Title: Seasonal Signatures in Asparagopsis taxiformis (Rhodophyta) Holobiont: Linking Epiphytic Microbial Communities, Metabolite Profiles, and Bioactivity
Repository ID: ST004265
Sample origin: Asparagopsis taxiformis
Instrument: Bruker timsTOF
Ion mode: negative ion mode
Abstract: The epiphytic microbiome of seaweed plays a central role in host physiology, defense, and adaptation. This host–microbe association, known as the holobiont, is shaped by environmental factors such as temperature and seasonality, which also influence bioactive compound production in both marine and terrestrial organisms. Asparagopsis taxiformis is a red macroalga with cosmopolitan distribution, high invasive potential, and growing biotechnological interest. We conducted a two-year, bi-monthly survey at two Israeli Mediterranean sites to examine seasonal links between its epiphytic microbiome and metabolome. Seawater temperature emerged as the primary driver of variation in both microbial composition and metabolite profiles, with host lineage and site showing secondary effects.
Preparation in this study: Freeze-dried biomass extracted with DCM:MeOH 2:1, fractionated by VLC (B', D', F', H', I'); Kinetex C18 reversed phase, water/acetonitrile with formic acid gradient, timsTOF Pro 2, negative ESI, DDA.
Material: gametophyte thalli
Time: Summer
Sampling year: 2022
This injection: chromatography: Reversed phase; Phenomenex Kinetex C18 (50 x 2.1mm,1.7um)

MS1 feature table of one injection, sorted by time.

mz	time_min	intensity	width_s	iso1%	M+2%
259.0457	1.21	1.4e3	8	-	-
259.3738	1.22	1.4e3	15	-	-
259.4733	1.22	1.3e3	6	-	-
242.8485	1.24	1.9e3	31	-	-
224.9161	1.24	1.3e3	22	-	-
259.6513	1.24	1.2e3	12	-	-
232.8689	1.26	1.5e3	38	-	-
259.1803	1.26	1.4e3	11	-	-
162.9017	1.28	1.9e3	87	-	-
198.9184	1.28	1.5e3	43	-	-
259.2598	1.29	1.2e3	5	-	-
160.9157	1.31	1.8e3	31	-	-
164.8997	1.38	1.9e3	42	-	-
158.9181	1.38	1.8e3	27	-	-
264.9089	1.45	1.4e3	5	-	-
262.8796	1.51	3.4e3	54	-	-
346.7384	1.60	1.4e3	8	-	-
312.9147	1.75	1.2e3	19	-	-
288.8880	1.85	1.3e3	17	-	-
160.8433	1.94	1.4e3	13	-	-
164.8994	2.06	1.4e3	11	-	-
312.9147	2.20	1.1e3	11	-	-
206.8624	2.28	2.3e3	49	-	-
201.0257	2.33	1.9e3	182	-	-
202.8674	2.35	2.8e3	58	-	-
288.8877	2.37	1.5e3	13	-	-
162.9014	2.42	1.6e3	7	-	-
198.9181	2.50	1.7e3	25	-	-
312.9134	2.54	1.3e3	6	-	-
162.9014	2.59	1.4e3	14	-	-
288.8876	2.71	1.7e3	7	-	-
202.8359	3.00	1.4e3	12	-	-
198.9181	3.02	1.4e3	17	-	-
121.0296	3.10	1.5e3	17	-	-
260.8829	3.16	1.2e3	11	-	-
249.8183	3.28	1.7e3	52	-	-
308.8361	3.40	1.5e3	35	-	-
162.8412	3.41	1.2e3	10	-	-
294.8204	3.50	1.3e3	11	-	-
118.9117	3.50	1.3e3	8	-	-
194.8760	3.53	2.0e3	32	-	-
434.8449	3.53	1.3e3	12	-	-
158.8451	3.55	1.5e3	21	-	-
202.8361	3.58	1.2e3	17	-	-
251.8163	3.60	1.2e3	7	-	-
346.8465	3.62	1.2e3	12	-	-
192.8789	3.65	1.8e3	23	-	-
198.8398	3.67	1.5e3	11	-	-
116.8933	3.70	1.7e3	57	-	-
120.9096	3.74	1.4e3	9	-	-
350.8699	3.76	1.1e3	8	-	-
194.9061	3.81	2.0e3	224	-	-
270.9426	3.89	1.2e3	11	-	-
144.9756	3.96	1.9e3	163	-	-
156.9433	3.98	1.6e3	102	-	-
372.8233	4.00	2.3e3	29	-	-
224.9163	4.00	1.5e3	19	-	-
244.9059	4.00	1.3e3	15	-	-
301.8864	4.06	1.5e3	7	-	-
162.8408	4.08	1.1e3	4	-	-
162.9013	4.15	2.0e3	124	-	-
238.8260	4.17	2.1e3	19	-	-
240.8235	4.18	1.4e3	13	-	-
116.8932	4.20	1.4e3	11	-	-
328.8800	4.25	3.4e3	207	-	-
420.1876	4.29	3.4e3	6	-	-
532.5890	4.30	1.9e3	10	-	-
534.5870	4.30	1.7e3	9	-	-
394.8513	4.36	3.4e3	121	-	-
138.0559	4.37	1.9e3	14	-	-
288.8876	4.39	2.1e3	206	-	-
306.8978	4.48	1.3e3	12	-	-
264.9085	4.53	1.2e3	7	-	-
280.7782	4.54	1.8e3	11	-	-
286.7710	4.54	1.6e3	9	-	-
330.7439	4.54	1.2e3	5	-	-
332.7416	4.56	1.4e3	5	-	-
292.8459	4.56	1.0e3	6	-	-
500.8156	4.58	1.6e3	85	-	-
386.8536	4.60	1.7e3	15	-	-
165.0558	4.61	1.5e3	7	-	-
312.8234	4.68	1.8e3	9	-	-
304.9321	4.68	1.6e3	6	-	-
164.8993	4.72	2.1e3	121	-	-
120.0217	4.74	2.6e3	13	-	-
378.7297	4.76	3.2e3	6	-	-
376.7310	4.76	1.7e3	5	-	-
138.8752	4.76	1.4e3	19	-	-
282.8265	4.76	1.3e3	9	-	-
280.8281	4.80	2.9e3	10	-	-
242.1762	4.82	1.8e3	7	-	-
202.9345	4.82	1.4e3	5	-	-
194.0458	4.82	1.2e3	10	-	-
136.0165	4.84	1.8e3	14	-	-
228.8330	4.86	1.3e3	11	-	-
120.9095	4.88	1.8e3	93	-	-
118.9116	4.88	1.8e3	80	-	-
374.7280	4.92	1.4e3	11	-	-
228.8132	4.92	1.2e3	7	-	-
114.8956	4.94	2.8e3	27	-	-
292.8459	4.94	1.4e3	13	-	-
224.0567	4.96	2.7e3	11	-	-
194.9059	4.96	1.5e3	13	-	-
374.7120	4.96	1.2e3	8	-	-
138.8751	4.97	1.2e3	7	-	-
253.1448	4.99	1.8e3	8	-	-
298.8209	4.99	1.8e3	7	-	-
430.8286	5.01	2.4e3	8	-	-
290.8489	5.04	1.1e3	7	-	-
181.1347	5.06	3.5e3	7	-	-
456.8346	5.08	1.2e3	10	-	-
329.9578	5.09	1.8e3	6	-	-
375.9050	5.18	2.7e3	6	-	-
371.9090	5.20	2.9e3	10	-	-
299.0447	5.20	1.9e3	31	-	-
221.0674	5.22	2.7e3	34	-	-
172.8433	5.22	1.5e3	10	-	-
250.7540	5.27	3.3e3	11	-	-
230.8113	5.27	1.2e3	10	-	-
246.8176	5.31	1.3e3	17	-	-
301.0523	5.32	2.3e3	31	-	-
421.8936	5.32	2.2e3	4	-	-
504.5774	5.32	2.0e3	5	-	-
502.5786	5.32	1.7e3	6	-	-
419.8950	5.34	2.1e3	6	-	-
241.0753	5.34	1.8e3	18	-	-
374.7113	5.38	1.5e3	43	-	-
480.1746	5.43	2.9e3	8	-	-
373.6768	5.43	1.2e3	14	-	-
309.1709	5.45	2.6e3	11	-	-
224.0564	5.45	1.4e3	6	-	-
461.1150	5.48	3.0e3	5	-	-
282.8436	5.48	1.8e3	5	-	-
355.1508	5.50	3.5e3	6	-	-
157.1235	5.56	2.5e3	16	-	-
164.8993	5.61	1.4e3	16	-	-
252.7517	5.63	1.4e3	8	-	-
298.8215	5.65	1.7e3	5	-	-
172.9110	5.67	1.5e3	5	-	-
118.9115	5.67	1.2e3	6	-	-
466.7184	5.70	3.3e3	6	-	-
462.7225	5.70	3.1e3	6	-	-
480.7350	5.70	3.0e3	6	-	-
476.7386	5.70	2.5e3	6	-	-
434.8448	5.70	2.0e3	154	-	-
546.6283	5.72	1.4e3	4	-	-
413.8497	5.73	2.5e3	7	-	-
250.7536	5.73	1.3e3	5	-	-
522.8072	5.75	1.4e3	43	-	-
336.9947	5.77	3.3e3	6	-	-
269.9410	5.77	3.0e3	7	-	-
270.9431	5.77	2.0e3	120	-	-
174.0562	5.77	2.0e3	4	-	-
190.0149	5.77	1.7e3	4	-	-
195.1393	5.77	1.6e3	6	-	-
204.9711	5.79	1.7e3	82	-	-
172.9433	5.80	3.3e3	6	-	-
262.9579	5.84	2.2e3	6	-	-
397.8183	5.84	1.9e3	5	-	-
612.7980	5.84	1.8e3	63	-	-
140.9784	5.85	3.4e3	188	-	-
500.8161	5.85	1.5e3	38	-	-
371.9280	5.89	2.4e3	10	-	-
144.9757	5.89	2.0e3	51	-	-
376.9071	5.89	1.6e3	80	-	-
250.7541	5.91	1.5e3	5	-	-
252.7521	5.91	1.5e3	7	-	-
164.8995	5.91	1.4e3	24	-	-
248.8148	5.93	1.2e3	6	-	-
310.9356	5.95	1.6e3	74	-	-
305.8425	5.98	3.1e3	10	-	-
320.8000	5.98	1.7e3	5	-	-
446.6744	6.00	3.4e3	8	-	-
438.6828	6.00	3.2e3	8	-	-
269.9772	6.00	2.3e3	5	-	-
144.9649	6.00	1.7e3	114	-	-
140.9378	6.00	1.6e3	9	-	-
534.6227	6.02	3.0e3	7	-	-
540.6169	6.02	2.6e3	7	-	-
162.9603	6.04	3.2e3	187	-	-
506.8329	6.04	3.1e3	98	-	-
156.9433	6.04	1.3e3	10	-	-
184.9682	6.07	1.4e3	24	-	-
350.8708	6.09	3.3e3	101	-	-
456.8352	6.09	1.8e3	80	-	-
546.8258	6.09	1.8e3	62	-	-
350.9740	6.09	1.8e3	5	-	-
218.9316	6.12	3.2e3	5	-	-
194.9059	6.12	1.6e3	47	-	-
408.7411	6.12	1.5e3	4	-	-
310.8781	6.14	2.9e3	141	-	-
162.9015	6.17	1.4e3	8	-	-
277.1818	6.19	2.5e3	6	-	-
244.9063	6.21	2.9e3	117	-	-
252.7518	6.24	3.2e3	7	-	-
246.9430	6.24	1.4e3	45	-	-
250.7541	6.26	3.2e3	8	-	-
352.2132	6.29	3.4e3	5	-	-
372.1183	6.29	3.2e3	5	-	-
374.1166	6.29	3.2e3	5	-	-
326.9071	6.29	2.1e3	12	-	-
166.9576	6.33	2.4e3	156	-	-
462.8912	6.34	2.7e3	5	-	-
239.0596	6.34	1.9e3	4	-	-
494.6275	6.38	3.5e3	7	-	-
500.6222	6.38	3.2e3	6	-	-
217.0030	6.38	1.2e3	9	-	-
534.6040	6.40	3.5e3	6	-	-
241.2178	6.40	1.7e3	25	-	-
246.8988	6.40	1.4e3	10	-	-
352.8640	6.40	1.3e3	55	-	-
359.8158	6.42	3.4e3	8	-	-
356.7407	6.42	3.0e3	6	-	-
536.6020	6.42	2.8e3	5	-	-
328.7462	6.42	2.4e3	6	-	-
532.6060	6.42	2.0e3	5	-	-
164.8994	6.42	1.7e3	5	-	-
162.9017	6.42	1.5e3	9	-	-
392.7173	6.44	2.0e3	7	-	-
223.1340	6.46	3.5e3	4	-	-
170.0829	6.46	2.2e3	6	-	-
238.8754	6.46	2.0e3	7	-	-
330.7628	6.50	2.1e3	4	-	-
138.8753	6.50	1.3e3	16	-	-
374.7527	6.51	3.3e3	4	-	-
454.6787	6.51	2.7e3	4	-	-
456.6769	6.51	2.2e3	4	-	-
172.8434	6.62	1.3e3	12	-	-
385.1657	6.65	2.8e3	8	-	-
464.6176	6.65	2.3e3	7	-	-
634.5057	6.67	1.9e3	6	-	-
216.8331	6.70	2.3e3	13	-	-
162.9201	6.70	1.9e3	7	-	-
164.8993	6.70	1.4e3	13	-	-
144.9649	6.73	1.2e3	39	-	-
440.6639	6.78	1.2e3	5	-	-
394.8514	6.78	1.1e3	7	-	-
260.8417	6.83	3.2e3	7	-	-
408.7131	6.83	3.0e3	7	-	-
256.8457	6.83	2.6e3	9	-	-
328.8810	6.83	1.6e3	12	-	-
246.8988	6.83	1.4e3	7	-	-
284.7422	6.85	3.1e3	14	-	-
406.7153	6.85	2.9e3	5	-	-
271.2284	6.85	2.7e3	5	-	-
372.7367	6.87	2.8e3	5	-	-
352.8631	6.89	1.3e3	14	-	-
620.6927	6.96	2.6e3	4	-	-
164.8991	6.96	1.3e3	6	-	-
358.7390	6.96	1.2e3	5	-	-
332.7412	6.98	3.4e3	6	-	-
360.7366	6.98	1.4e3	6	-	-
497.0759	7.00	1.6e3	5	-	-
495.0769	7.00	1.6e3	7	-	-
376.9072	7.00	1.2e3	11	-	-
551.7137	7.02	3.3e3	6	-	-
344.8282	7.04	3.0e3	5	-	-
390.8476	7.04	2.0e3	4	-	-
353.2012	7.07	2.8e3	4	-	-
198.8403	7.09	2.6e3	7	-	-
202.8362	7.09	2.6e3	5	-	-
352.8634	7.09	1.1e3	7	-	-
502.7824	7.17	2.5e3	4	-	-
667.0276	7.18	2.6e3	4	-	-
421.2264	7.22	3.4e3	5	-	-
297.0091	7.22	3.4e3	5	-	-
295.0108	7.22	2.8e3	5	-	-
235.1340	7.22	2.7e3	6	-	-
452.9150	7.22	2.3e3	5	-	-
450.9179	7.22	1.9e3	5	-	-
154.0637	7.23	2.6e3	7	-	-
197.1549	7.23	1.8e3	5	-	-
252.7519	7.23	1.6e3	12	-	-
357.1345	7.25	2.7e3	11	-	-
246.8985	7.25	2.0e3	64	-	-
319.2317	7.27	2.4e3	10	-	-
436.6680	7.34	3.1e3	5	-	-
434.6700	7.34	2.2e3	4	-	-
438.6658	7.34	2.2e3	4	-	-
352.8627	7.34	1.2e3	5	-	-
134.8946	7.35	1.4e3	7	-	-
199.1707	7.37	1.9e3	14	-	-
270.9427	7.37	1.4e3	20	-	-
144.9650	7.39	1.4e3	13	-	-
287.2230	7.44	2.8e3	63	-	-
653.3022	7.46	2.9e3	4	-	-
307.1931	7.48	2.4e3	5	-	-
443.1432	7.48	1.3e3	11	-	-
764.9225	7.50	2.0e3	13	-	-
412.9162	7.50	1.6e3	4	-	-
607.7398	7.53	2.9e3	4	-	-
603.7452	7.53	2.8e3	5	-	-
284.7420	7.53	1.9e3	21	-	-
282.8261	7.55	2.4e3	12	-	-
278.8304	7.57	2.9e3	9	-	-
440.6635	7.57	2.3e3	7	-	-
438.6655	7.57	1.9e3	6	-	-
288.7379	7.57	1.5e3	7	-	-
144.9647	7.59	1.5e3	18	-	-
468.7584	7.60	3.1e3	6	-	-
472.7543	7.62	3.3e3	4	-	-
381.2309	7.62	2.0e3	4	-	-
267.2336	7.62	1.4e3	5	-	-
297.2438	7.68	1.4e3	11	-	-
768.8712	7.75	3.4e3	7	-	-
770.8687	7.75	2.2e3	11	-	-
134.9731	7.75	1.1e3	15	-	-
534.7865	7.76	2.8e3	5	-	-
532.7901	7.76	2.3e3	4	-	-
530.8266	7.76	1.8e3	4	-	-
299.2020	7.78	3.2e3	5	-	-
288.7378	7.83	1.2e3	10	-	-
244.8280	7.88	1.2e3	6	-	-
490.8270	7.98	1.8e3	6	-	-
134.8947	8.00	2.2e3	32	-	-
766.9375	8.00	2.0e3	18	-	-
735.0207	8.00	1.6e3	12	-	-
429.2471	8.02	2.1e3	36	-	-
778.9266	8.02	1.2e3	12	-	-
538.7726	8.04	2.6e3	6	-	-
114.9341	8.04	2.5e3	153	-	-
240.7518	8.04	1.5e3	107	-	-
617.1397	8.04	1.5e3	8	-	-
768.9321	8.04	1.2e3	8	-	-
625.0238	8.06	2.1e3	5	-	-
423.0578	8.06	1.7e3	6	-	-
118.9268	8.06	1.6e3	98	-	-
688.9783	8.06	1.4e3	13	-	-
704.9513	8.06	1.4e3	15	-	-
699.0455	8.06	1.4e3	7	-	-
770.9016	8.06	1.3e3	10	-	-
162.9201	8.06	1.1e3	9	-	-
419.1514	8.09	2.4e3	5	-	-
701.5927	8.09	2.3e3	6	-	-
580.7250	8.09	2.1e3	5	-	-
277.2170	8.09	2.0e3	5	-	-
391.3111	8.09	1.9e3	5	-	-
367.1630	8.09	1.5e3	20	-	-
661.0029	8.09	1.5e3	6	-	-
244.8282	8.09	1.4e3	6	-	-
376.2964	8.11	2.1e3	6	-	-
284.7416	8.11	1.9e3	89	-	-
748.9109	8.11	1.5e3	36	-	-
653.0030	8.11	1.5e3	6	-	-
690.9823	8.11	1.5e3	7	-	-
742.9580	8.11	1.4e3	12	-	-
592.4666	8.13	2.4e3	7	-	-
687.5790	8.13	2.0e3	6	-	-
744.9562	8.13	1.3e3	13	-	-
288.7382	8.14	1.9e3	113	-	-
732.9237	8.14	1.3e3	17	-	-
138.8752	8.16	3.0e3	90	-	-
351.2031	8.16	1.2e3	6	-	-
722.9045	8.18	1.7e3	13	-	-
702.9572	8.18	1.4e3	13	-	-
749.0003	8.18	1.2e3	11	-	-
624.4973	8.20	1.9e3	4	-	-
704.9972	8.21	1.6e3	8	-	-
667.0600	8.21	1.5e3	4	-	-
738.9716	8.23	2.6e3	25	-	-
740.9704	8.23	2.5e3	27	-	-
772.8850	8.23	2.2e3	16	-	-
210.8875	8.23	1.7e3	101	-	-
724.9021	8.23	1.1e3	12	-	-
570.7360	8.25	2.0e3	7	-	-
784.8836	8.25	1.5e3	32	-	-
814.8552	8.25	1.4e3	7	-	-
702.9945	8.27	2.2e3	50	-	-
469.2385	8.27	1.6e3	75	-	-
568.7378	8.27	1.6e3	4	-	-
734.9315	8.27	1.5e3	25	-	-
780.9163	8.29	1.5e3	31	-	-
763.0139	8.29	1.1e3	16	-	-
443.1416	8.33	2.1e3	47	-	-
782.9229	8.35	1.8e3	44	-	-
433.3323	8.39	2.0e3	5	-	-
762.9417	8.39	1.8e3	31	-	-
583.0633	8.39	1.7e3	9	-	-
742.9637	8.39	1.4e3	16	-	-
764.9382	8.41	1.6e3	24	-	-
798.9174	8.41	1.4e3	21	-	-
766.9388	8.41	1.3e3	6	-	-
762.9213	8.41	1.1e3	12	-	-
372.8236	8.43	3.0e3	8	-	-
742.9234	8.43	2.6e3	21	-	-
784.9214	8.43	2.0e3	47	-	-
487.0868	8.43	1.6e3	6	-	-
760.9115	8.43	1.4e3	18	-	-
756.9067	8.43	1.4e3	14	-	-
846.9016	8.45	2.2e3	28	-	-
229.1600	8.45	1.8e3	4	-	-
704.9932	8.45	1.8e3	26	-	-
343.2679	8.45	1.6e3	47	-	-
766.9653	8.45	1.4e3	16	-	-
585.0638	8.45	1.4e3	6	-	-
786.9149	8.45	1.4e3	29	-	-
642.9925	8.45	1.3e3	14	-	-
796.9441	8.45	1.1e3	8	-	-
365.2185	8.45	1.1e3	5	-	-
752.9108	8.46	2.0e3	14	-	-
